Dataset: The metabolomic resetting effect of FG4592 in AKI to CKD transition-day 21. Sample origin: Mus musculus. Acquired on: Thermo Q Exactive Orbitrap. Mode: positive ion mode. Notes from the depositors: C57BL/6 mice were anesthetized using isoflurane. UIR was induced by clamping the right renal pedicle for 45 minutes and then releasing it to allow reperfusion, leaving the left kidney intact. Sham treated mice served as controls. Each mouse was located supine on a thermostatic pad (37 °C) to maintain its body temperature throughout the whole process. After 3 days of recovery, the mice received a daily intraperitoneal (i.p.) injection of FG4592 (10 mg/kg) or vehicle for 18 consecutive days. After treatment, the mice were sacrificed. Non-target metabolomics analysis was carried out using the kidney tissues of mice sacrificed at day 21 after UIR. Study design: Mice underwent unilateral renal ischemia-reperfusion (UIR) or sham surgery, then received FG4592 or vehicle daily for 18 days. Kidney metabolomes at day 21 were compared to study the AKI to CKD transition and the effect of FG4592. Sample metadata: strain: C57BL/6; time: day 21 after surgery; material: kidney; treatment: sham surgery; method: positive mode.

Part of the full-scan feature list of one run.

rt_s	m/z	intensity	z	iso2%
836	311.3	1.4e6	-	-
836	291.6	1.1e6	-	-
836	226.0	6.3e5	-	-
836	756.6	6.2e5	1	-
836	460.4	5.0e5	-	-
836	293.2	4.4e5	-	-
836	279.3	3.3e5	-	-
836	407.3	2.8e5	-	-
836	397.4	2.7e5	-	-
836	774.6	2.7e5	-	-
836	281.2	2.6e5	-	-
836	335.3	2.1e5	-	-
837	784.6	4.0e6	1	-
837	297.2	3.8e6	1	-
837	488.5	2.4e6	1	-
837	167.1	2.1e6	-	-
837	787.7	1.9e6	1	27
837	634.3	1.9e6	-	-
837	299.3	1.5e6	-	-
837	781.6	1.3e6	-	-
837	782.6	1.2e6	1	29
837	778.5	8.3e5	1	22
837	281.2	7.1e5	-	-
837	754.5	6.8e5	-	-
837	84.3	6.5e5	-	-
837	109.5	6.4e5	-	-
837	716.5	5.8e5	1	-
837	734.6	5.6e5	-	-
837	568.3	5.6e5	-	-
837	356.4	5.5e5	-	-
837	967.6	5.4e5	1	-
837	374.3	5.1e5	-	-
837	810.6	4.5e5	1	-
837	398.3	3.9e5	-	-
837	690.5	3.7e5	-	-
837	149.1	3.6e5	-	-
837	263.2	3.2e5	-	-
837	453.3	3.1e5	-	-
837	558.5	2.9e5	-	-
837	800.6	2.9e5	-	-
837	601.3	2.5e5	-	-
837	568.4	2.4e5	-	-
837	82.1	2.4e5	-	-
837	748.6	2.2e5	-	-
839	104.1	2.6e6	-	-
839	101.1	2.3e6	-	-
839	337.3	1.8e6	1	-
839	788.6	1.3e6	1	-
839	885.6	1.3e6	1	29
839	433.3	9.6e5	-	-
839	279.6	9.2e5	-	-
839	158.1	8.8e5	-	-
839	253.2	6.4e5	-	-
839	564.4	6.0e5	-	-
839	84.4	5.6e5	-	-
839	300.1	5.5e5	-	-
839	871.6	4.7e5	1	-
839	777.5	4.5e5	-	-
839	217.2	4.5e5	-	-
839	746.6	4.3e5	-	-
839	567.4	4.0e5	-	-
839	774.6	3.5e5	-	-
839	962.7	3.4e5	-	-
839	265.3	3.3e5	-	-
839	510.4	3.0e5	-	-
839	219.2	2.8e5	-	-
839	154.0	2.7e5	-	-
839	540.3	2.7e5	-	-
839	125.1	2.5e5	-	-
839	152.1	2.2e5	-	-
839	741.5	2.2e5	-	-
840	277.2	3.3e5	-	-
